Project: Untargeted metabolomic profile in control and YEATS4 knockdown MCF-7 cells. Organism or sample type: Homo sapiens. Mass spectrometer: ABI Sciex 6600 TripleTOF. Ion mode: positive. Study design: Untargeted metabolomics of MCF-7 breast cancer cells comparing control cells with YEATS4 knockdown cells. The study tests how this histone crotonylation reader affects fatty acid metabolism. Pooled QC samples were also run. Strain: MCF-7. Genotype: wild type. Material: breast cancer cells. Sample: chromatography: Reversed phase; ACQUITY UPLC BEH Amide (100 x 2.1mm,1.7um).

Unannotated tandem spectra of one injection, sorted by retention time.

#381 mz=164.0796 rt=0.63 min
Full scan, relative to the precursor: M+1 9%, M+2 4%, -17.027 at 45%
56.051 56
61.013 100
84.045 5
87.030 6
88.041 6
104.055 5
116.078 1

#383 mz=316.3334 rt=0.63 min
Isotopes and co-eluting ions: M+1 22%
41.040 2
43.056 14
44.052 2
57.071 42
67.055 1
69.070 2
70.068 12
71.087 33
81.069 1
83.090 2
85.101 17
88.078 43
95.085 1
97.103 1
99.120 2
106.089 100
107.087 1
298.324 2
316.332 83

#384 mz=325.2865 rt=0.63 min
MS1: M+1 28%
41.040 10
43.054 13
55.057 22
57.035 18
59.051 2
67.055 30
68.050 2
69.071 100
70.067 4
71.089 20
73.066 2
77.040 2
79.057 11
81.072 38
83.086 70
85.104 14
88.078 8
93.070 22
95.088 57
97.104 24
99.081 2
102.090 2
106.087 27
107.088 10
109.103 16
111.121 6
113.098 2
121.103 31
122.944 2
123.117 8
135.118 14
137.141 6
149.137 10
163.154 6
316.332 65
325.291 8

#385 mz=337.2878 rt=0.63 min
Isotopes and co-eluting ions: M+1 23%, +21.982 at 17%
41.039 5
43.057 2
55.056 46
56.052 2
57.035 52
65.039 2
67.056 96
69.071 85
71.050 4
79.056 29
81.070 100
83.088 51
85.065 4
91.057 18
93.070 26
95.088 87
97.104 19
99.082 3
105.072 15
107.088 26
109.105 45
111.081 4
119.088 20
121.104 15
123.122 13
133.106 17
135.123 10
137.139 5
147.122 8
149.139 4
161.136 5
175.154 3
189.169 4
276.142 3
320.211 3
337.290 14

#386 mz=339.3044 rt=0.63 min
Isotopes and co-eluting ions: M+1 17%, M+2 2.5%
41.040 8
43.056 7
53.039 1
55.055 41
57.035 37
67.056 37
69.073 100
71.087 15
79.056 16
81.072 46
83.088 74
85.104 10
91.054 2
93.071 21
95.088 50
97.103 36
99.081 2
107.088 17
109.105 23
111.121 11
113.098 1
121.104 25
123.122 6
125.099 4
135.121 22
137.138 2
139.116 4
149.137 8
151.155 1
153.133 2
163.152 4
165.169 1
177.170 2
247.252 2
265.261 2
339.301 18

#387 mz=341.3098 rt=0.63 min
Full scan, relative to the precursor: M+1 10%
41.040 21
43.056 11
55.055 30
56.060 14
57.072 57
67.054 50
69.073 94
70.075 27
71.087 38
79.056 21
80.056 8
81.070 40
82.078 8
83.086 100
84.089 11
85.103 8
93.073 39
94.073 8
95.088 85
96.093 8
97.102 64
98.071 18
99.079 8
107.088 42
108.090 8
109.102 46
110.105 8
111.119 14
121.106 25
122.108 8
123.117 14
135.121 30
149.135 14
247.250 8
265.261 11
339.301 72

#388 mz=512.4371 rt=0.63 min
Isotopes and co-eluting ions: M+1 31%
45.033 12
55.057 2
56.034 2
57.070 9
67.032 2
69.071 2
71.087 16
73.066 7
83.087 4
85.107 7
87.048 4
89.062 100
99.117 7
111.121 7
113.139 4
117.092 9
121.104 4
127.151 4
131.077 4
133.088 87
135.121 7
136.068 4
169.200 9
177.118 34
213.231 7
221.152 7
239.161 9
257.263 7
283.195 4
301.288 9
321.147 4
327.217 33
341.320 4
451.382 4
495.405 12
512.434 4

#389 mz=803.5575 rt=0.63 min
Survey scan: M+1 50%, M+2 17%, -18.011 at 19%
57.069 1
89.060 2
95.088 2
103.042 1
109.106 1
119.088 1
129.058 2
155.012 2
169.101 1
171.126 2
173.132 1
175.150 2
183.117 1
187.154 1
189.167 1
203.185 1
213.167 2
215.187 1
227.193 1
229.059 1
229.168 1
269.233 3
293.236 7
311.251 11
337.292 2
338.289 2
339.303 100
367.282 2
385.293 87
386.309 2
387.304 3
419.277 2
475.303 6
649.556 2
785.538 8
803.554 44

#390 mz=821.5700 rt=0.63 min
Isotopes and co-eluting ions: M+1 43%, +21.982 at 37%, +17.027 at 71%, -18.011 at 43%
293.236 2
311.254 4
337.287 1
339.303 100
385.287 45
475.297 1
649.546 3
803.558 3
821.565 12

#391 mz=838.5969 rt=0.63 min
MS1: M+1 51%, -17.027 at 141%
337.287 1
339.303 100
385.290 70
386.300 1
387.290 1
649.539 2
821.565 2

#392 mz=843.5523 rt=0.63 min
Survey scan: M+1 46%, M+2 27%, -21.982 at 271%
120.971 1
129.066 1
171.119 1
189.172 1
203.189 1
269.238 1
287.239 1
293.246 1
311.249 1
312.271 1
313.285 1
337.290 1
338.263 1
339.306 41
340.311 2
341.325 1
359.276 1
361.287 4
363.310 1
364.307 1
385.284 33
386.300 1
387.312 1
389.320 1
390.327 2
407.258 1
457.247 1
459.269 14
505.250 26
507.287 1
649.560 1
671.524 1
821.585 1
825.546 1
840.945 1
843.551 100

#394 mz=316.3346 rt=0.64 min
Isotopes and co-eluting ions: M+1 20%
41.040 1
43.056 4
44.050 1
57.071 24
70.068 14
71.089 22
85.103 18
88.079 35
99.120 2
106.090 100
298.324 1
316.335 91

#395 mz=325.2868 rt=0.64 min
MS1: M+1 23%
41.042 3
43.054 5
50.940 2
51.922 2
55.056 25
57.072 34
59.051 2
67.054 15
69.071 52
70.066 8
71.088 18
79.056 9
81.072 26
83.087 46
85.104 8
88.079 10
91.056 3
93.070 17
95.086 19
97.103 24
99.124 3
104.049 2
106.089 44
107.090 8
108.074 2
109.102 12
111.087 6
113.101 3
119.087 2
121.103 16
123.123 3
125.099 3
135.124 8
139.115 3
149.135 5
316.327 100

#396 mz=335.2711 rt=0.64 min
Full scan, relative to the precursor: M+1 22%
41.040 8
43.053 8
55.057 20
57.036 24
67.054 100
69.070 34
71.050 12
77.037 8
79.056 55
80.059 4
81.072 92
83.091 8
85.069 8
91.060 16
93.073 61
94.072 4
95.085 63
101.065 8
105.075 16
107.093 33
109.102 24
117.077 8
119.088 12
119.861 4
121.107 29
123.120 12
129.064 4
130.056 4
131.090 8
135.123 12
145.102 8
149.139 12
163.152 8
261.247 8
274.207 8
335.266 16

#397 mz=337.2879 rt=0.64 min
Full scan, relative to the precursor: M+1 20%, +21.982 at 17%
41.040 5
43.056 4
55.055 53
57.034 26
65.038 2
67.056 86
69.071 59
71.088 3
73.030 2
79.056 19
81.073 100
83.087 38
85.064 3
91.056 15
93.074 18
95.087 59
97.103 22
99.081 3
105.078 8
107.088 13
109.103 35
111.119 3
119.088 22
121.104 13
123.117 13
133.101 9
135.118 7
137.138 4
139.120 3
147.120 8
149.133 3
151.120 3
161.136 4
175.150 3
276.146 3
337.287 10

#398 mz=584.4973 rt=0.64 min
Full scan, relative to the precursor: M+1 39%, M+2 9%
45.036 7
57.071 7
67.056 7
71.088 11
81.073 7
85.103 15
89.059 56
99.121 7
109.100 7
117.091 7
133.090 69
133.851 4
135.119 7
161.127 4
165.014 4
165.137 4
175.143 4
177.120 46
177.953 4
179.132 4
189.147 4
197.232 11
221.157 15
223.172 4
241.267 7
265.178 7
283.185 11
285.291 11
327.220 7
329.315 11
353.217 7
371.241 100
523.442 7
531.457 7
567.475 33
584.500 18

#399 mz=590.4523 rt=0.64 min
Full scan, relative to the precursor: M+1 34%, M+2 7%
45.036 9
57.073 4
71.088 14
85.101 7
87.045 13
89.062 54
121.070 5
127.152 9
131.071 11
133.090 92
147.086 4
165.095 20
175.100 4
177.118 47
191.114 7
209.126 12
211.136 3
221.148 13
235.140 3
247.215 13
253.152 7
255.171 6
265.176 9
273.228 5
279.167 3
291.242 58
317.258 4
335.269 17
359.217 7
379.294 5
403.251 4
447.277 38
485.359 3
529.401 4
573.423 100
590.448 33

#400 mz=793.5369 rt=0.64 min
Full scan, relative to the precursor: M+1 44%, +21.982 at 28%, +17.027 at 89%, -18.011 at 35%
89.066 1
133.088 3
177.118 2
247.217 2
269.235 2
291.240 3
293.239 2
311.271 100
335.271 3
337.292 2
339.298 10
340.303 14
367.287 2
385.287 51
447.280 4
483.268 1
573.423 6
590.458 3
621.516 3
775.533 2
793.546 13

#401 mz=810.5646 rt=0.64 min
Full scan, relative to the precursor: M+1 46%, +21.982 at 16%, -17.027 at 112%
311.271 100
339.300 1
385.290 64
621.519 2
793.522 3
810.553 2

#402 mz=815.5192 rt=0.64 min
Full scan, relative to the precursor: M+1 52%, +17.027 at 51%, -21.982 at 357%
212.247 1
237.226 1
269.228 1
295.230 1
310.300 1
311.271 30
312.271 3
313.128 1
313.280 3
314.293 3
315.291 2
324.065 1
327.293 1
328.286 1
335.269 2
337.279 2
338.302 2
339.308 5
340.306 12
361.287 4
362.290 5
363.299 3
385.287 19
387.312 3
388.302 3
389.325 2
390.321 2
407.274 3
431.225 20
505.244 40
621.502 3
626.532 2
757.503 2
797.522 2
810.561 2
815.522 100

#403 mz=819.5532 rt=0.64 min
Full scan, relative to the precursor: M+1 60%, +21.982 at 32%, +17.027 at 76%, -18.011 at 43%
81.072 2
149.139 2
171.119 2
211.155 2
213.171 2
263.248 2
269.240 5
293.241 2
307.230 2
309.234 4
311.251 5
335.269 5
337.287 100
338.299 2
339.300 17
340.303 4
351.295 2
361.301 5
365.321 4
383.270 6
385.290 52
431.240 5
433.247 4
457.253 4
459.275 5
481.253 6
483.274 4
505.244 13
507.258 4
509.286 4
647.523 12
721.581 4
783.526 4
801.527 7
815.526 30
819.544 84

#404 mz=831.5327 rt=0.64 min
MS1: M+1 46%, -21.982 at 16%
67.056 1
93.070 1
149.137 1
169.103 1
189.130 1
211.161 1
213.173 1
293.232 3
311.248 2
312.248 1
317.112 1
321.691 1
329.078 1
331.264 1
337.284 6
339.303 2
349.275 1
363.299 1
365.319 2
367.333 3
385.284 5
386.297 1
445.249 1
447.203 3
459.263 1
481.237 1
492.282 2
507.271 2
521.229 4
523.307 1
647.527 2
695.519 1
701.171 1
813.556 2
819.552 7
831.533 100

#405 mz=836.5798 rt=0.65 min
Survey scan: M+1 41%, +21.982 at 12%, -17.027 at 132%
183.108 1
205.163 1
223.073 1
225.177 1
271.257 1
271.912 1
293.241 3
298.183 1
311.253 2
313.295 1
323.031 1
335.269 4
336.278 1
337.282 100
338.294 1
339.313 3
340.293 1
341.299 2
354.291 3
361.292 3
363.299 2
367.344 2
383.273 2
385.287 62
386.292 4
387.298 5
400.265 2
447.211 3
521.226 2
554.268 2
647.538 4
783.522 4
801.531 3
818.567 2
819.544 5
831.520 32

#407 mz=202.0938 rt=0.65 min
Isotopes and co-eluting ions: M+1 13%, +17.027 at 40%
45.014 3
59.013 4
84.908 3
86.056 4
89.046 3
104.053 4
105.075 4
111.999 4
115.057 20
116.053 4
117.065 12
129.074 4
130.074 12
131.084 3
132.086 8
135.158 3
136.911 3
137.105 3
139.993 3
142.073 20
143.078 49
144.051 26
145.055 37
153.194 3
156.049 3
157.080 12
158.066 8
159.080 4
160.079 100
160.204 3
160.952 3
164.078 3
164.924 3
170.065 24
174.095 4
202.097 8

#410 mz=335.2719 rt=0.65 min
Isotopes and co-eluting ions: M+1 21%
41.039 17
43.019 5
55.055 38
57.035 27
65.040 5
67.055 100
69.072 69
71.089 9
77.046 5
79.057 72
81.072 95
83.087 56
85.068 5
91.056 17
93.071 99
95.087 98
97.100 19
105.072 12
107.088 33
109.102 21
111.084 9
117.075 5
119.088 9
121.106 41
123.117 12
129.061 5
131.090 9
133.103 12
135.121 21
147.117 7
149.140 12
159.124 5
161.146 5
163.156 5
311.271 7
335.271 12

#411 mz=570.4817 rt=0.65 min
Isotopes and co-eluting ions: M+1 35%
45.033 20
57.071 7
71.090 7
79.058 7
81.073 7
83.090 7
85.105 7
89.062 100
91.058 7
93.070 20
95.085 13
97.097 7
99.113 7
107.087 7
109.103 13
126.102 7
127.149 20
133.088 56
140.109 7
177.116 48
183.218 7
195.124 7
202.095 7
221.144 13
227.208 7
239.156 7
265.181 13
268.153 7
271.291 7
283.147 7
294.969 7
327.225 7
335.264 13
342.214 7
371.238 50
553.451 20

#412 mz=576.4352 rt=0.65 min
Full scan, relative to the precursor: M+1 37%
57.072 24
81.070 16
87.048 16
89.063 32
97.103 16
109.106 24
113.137 16
121.065 16
131.072 16
133.088 100
165.095 24
170.937 8
175.111 16
177.114 39
191.106 16
207.141 8
209.126 16
211.132 8
219.225 8
220.125 8
221.146 32
227.212 8
233.206 16
235.135 8
247.146 8
251.112 8
265.165 16
277.229 83
297.177 16
315.191 16
321.245 39
359.223 16
447.268 57
515.374 16
557.698 16
559.412 89

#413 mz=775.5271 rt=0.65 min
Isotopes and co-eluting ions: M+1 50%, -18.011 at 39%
67.057 2
69.069 2
79.053 2
81.073 2
89.063 2
97.106 3
119.088 2
133.101 2
147.124 2
155.010 3
157.110 2
171.119 2
173.136 2
175.152 2
201.169 3
211.153 2
223.155 2
239.200 2
245.232 2
265.265 2
269.238 2
293.236 4
311.268 84
313.272 2
321.250 2
325.290 2
335.264 3
337.282 4
339.300 100
340.300 3
385.290 44
447.274 4
576.516 4
603.562 3
757.503 9
775.526 28

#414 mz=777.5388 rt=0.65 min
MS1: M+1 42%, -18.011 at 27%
121.104 5
155.013 7
203.161 2
227.193 5
267.224 5
269.242 7
283.268 5
293.239 10
295.254 7
311.263 81
312.266 19
313.282 100
325.283 5
326.295 5
337.295 10
338.284 5
339.300 98
340.298 17
341.312 10
359.271 12
361.292 5
367.266 5
385.293 95
386.292 10
387.312 28
447.265 5
449.285 7
475.300 5
603.555 10
605.458 5
605.576 7
757.523 12
759.535 14
763.095 5
775.526 19
777.542 69

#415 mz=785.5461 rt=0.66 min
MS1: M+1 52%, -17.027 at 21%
81.070 1
121.110 1
131.098 1
135.119 1
145.111 1
155.017 2
169.106 1
197.139 1
211.051 2
211.155 1
213.171 1
265.277 1
285.256 3
286.256 3
293.241 2
303.274 1
311.273 2
312.281 1
313.290 2
337.284 1
339.300 3
359.263 1
360.273 1
363.309 1
385.293 5
386.286 3
387.314 2
401.264 1
447.211 3
475.241 3
492.463 1
529.314 1
759.539 1
777.523 3
783.078 1
785.538 100

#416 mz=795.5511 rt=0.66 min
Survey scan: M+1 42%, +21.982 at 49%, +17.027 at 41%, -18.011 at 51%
95.086 3
121.098 3
131.089 3
175.159 2
197.121 2
269.231 5
285.244 3
286.258 3
293.239 7
295.242 5
311.268 43
312.281 11
313.285 65
335.266 5
337.292 5
339.300 25
340.303 5
359.271 10
361.282 5
363.304 3
385.290 42
386.286 10
387.309 27
393.253 3
431.237 8
447.220 3
457.256 13
459.266 12
465.267 3
529.307 3
623.528 11
697.570 3
759.512 7
777.554 5
785.546 50
795.551 100

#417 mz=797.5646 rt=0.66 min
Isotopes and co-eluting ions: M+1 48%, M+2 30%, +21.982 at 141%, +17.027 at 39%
129.056 4
227.189 2
245.247 2
248.934 2
269.242 2
278.341 2
285.232 4
287.246 4
311.263 12
312.276 8
313.285 23
314.293 8
315.296 8
337.297 4
339.023 2
339.306 31
340.319 2
341.325 2
343.390 2
359.260 4
360.158 2
361.284 20
365.316 4
385.284 10
386.286 8
387.312 8
389.317 6
441.267 4
449.303 4
457.244 6
459.263 66
625.548 6
761.535 6
779.538 4
795.551 28
797.566 100

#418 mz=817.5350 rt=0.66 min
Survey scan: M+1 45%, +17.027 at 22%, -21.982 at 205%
184.127 2
219.101 2
223.067 2
239.180 2
269.224 2
311.273 3
312.266 3
313.275 7
313.770 2
325.260 2
325.790 2
335.269 12
337.284 10
339.306 5
340.308 5
353.342 3
361.287 5
363.315 5
364.307 3
383.276 3
385.284 10
387.306 3
431.234 10
433.247 8
459.275 7
479.236 5
481.253 5
505.247 19
506.268 7
507.271 8
560.343 3
625.534 3
645.526 3
797.570 15
799.527 3
817.526 100

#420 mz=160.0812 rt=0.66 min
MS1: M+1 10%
42.984 5
44.928 5
46.936 5
48.936 5
51.925 5
53.039 5
55.919 5
56.051 19
58.051 6
67.044 6
68.040 5
69.074 5
76.020 5
78.036 13
79.018 5
80.052 5
84.080 25
85.882 5
86.061 6
89.042 6
95.118 13
101.040 6
102.093 6
112.072 5
115.010 5
116.062 6
117.065 19
118.046 6
122.104 5
125.152 5
125.916 5
130.066 6
131.077 6
144.048 100
145.055 39
160.081 19

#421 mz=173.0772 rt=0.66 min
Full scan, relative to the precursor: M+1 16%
43.017 2
55.056 1
56.060 1
57.071 2
58.067 2
59.041 1
67.055 4
68.066 2
69.070 1
70.074 2
71.063 1
76.025 1
77.042 2
82.074 1
83.051 2
89.039 1
91.058 2
92.069 1
101.040 1
104.055 4
110.110 2
111.045 1
116.051 8
117.057 2
118.067 4
121.072 1
128.051 18
129.051 1
130.032 1
142.059 5
143.066 6
144.070 4
145.082 44
146.062 2
171.062 100
173.075 18

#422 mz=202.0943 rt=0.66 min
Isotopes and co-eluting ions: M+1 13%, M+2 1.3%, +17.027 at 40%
55.020 2
59.014 5
72.044 2
77.042 2
82.031 5
83.086 5
90.050 2
94.073 2
99.044 2
104.050 5
105.066 2
114.033 2
115.057 26
116.051 5
117.056 12
120.078 2
130.069 41
131.064 5
132.048 74
140.058 2
142.066 20
143.078 41
144.049 22
145.056 70
146.079 2
147.067 2
156.077 2
157.080 20
158.064 43
160.079 100
161.095 5
170.065 19
171.060 12
173.079 2
175.092 7
185.085 5

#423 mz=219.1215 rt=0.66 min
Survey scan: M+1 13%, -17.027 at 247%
59.014 3
88.039 4
115.057 5
117.060 5
130.070 6
132.083 30
142.068 11
143.074 11
144.046 5
145.055 8
158.103 2
159.098 11
160.081 100
170.063 10
202.093 2

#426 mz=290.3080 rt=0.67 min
41.038 1
43.054 2
57.071 22
58.072 4
70.065 8
71.087 17
72.091 3
85.104 8
86.106 2
88.079 37
89.079 2
90.083 1
104.073 1
106.090 65
107.093 10
108.091 6
270.283 2
288.305 100
290.308 16

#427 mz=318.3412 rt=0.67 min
43.054 7
44.051 2
57.071 7
58.073 7
68.058 2
69.070 4
70.066 12
71.089 4
72.089 7
73.067 2
81.077 2
83.953 2
85.103 11
86.106 4
88.078 11
89.086 4
90.083 4
95.086 2
99.050 2
103.091 2
106.089 36
107.094 19
108.091 11
119.085 2
120.030 2
127.079 2
129.026 2
133.064 2
141.096 2
147.042 2
148.090 4
221.102 2
245.219 2
252.066 2
290.308 7
318.342 100

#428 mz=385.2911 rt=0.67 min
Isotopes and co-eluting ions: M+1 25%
41.040 7
55.056 14
57.036 14
67.055 100
69.070 14
71.050 7
77.038 11
79.056 83
81.072 51
83.049 9
85.065 7
91.054 73
93.073 92
95.086 59
105.071 42
107.087 36
109.105 9
117.075 23
119.088 53
121.106 15
129.075 14
131.089 55
133.106 23
135.082 9
143.089 19
145.104 55
147.124 14
149.097 7
155.087 9
159.121 11
171.128 7
173.138 11
185.139 7
213.173 9
318.345 11
385.293 24
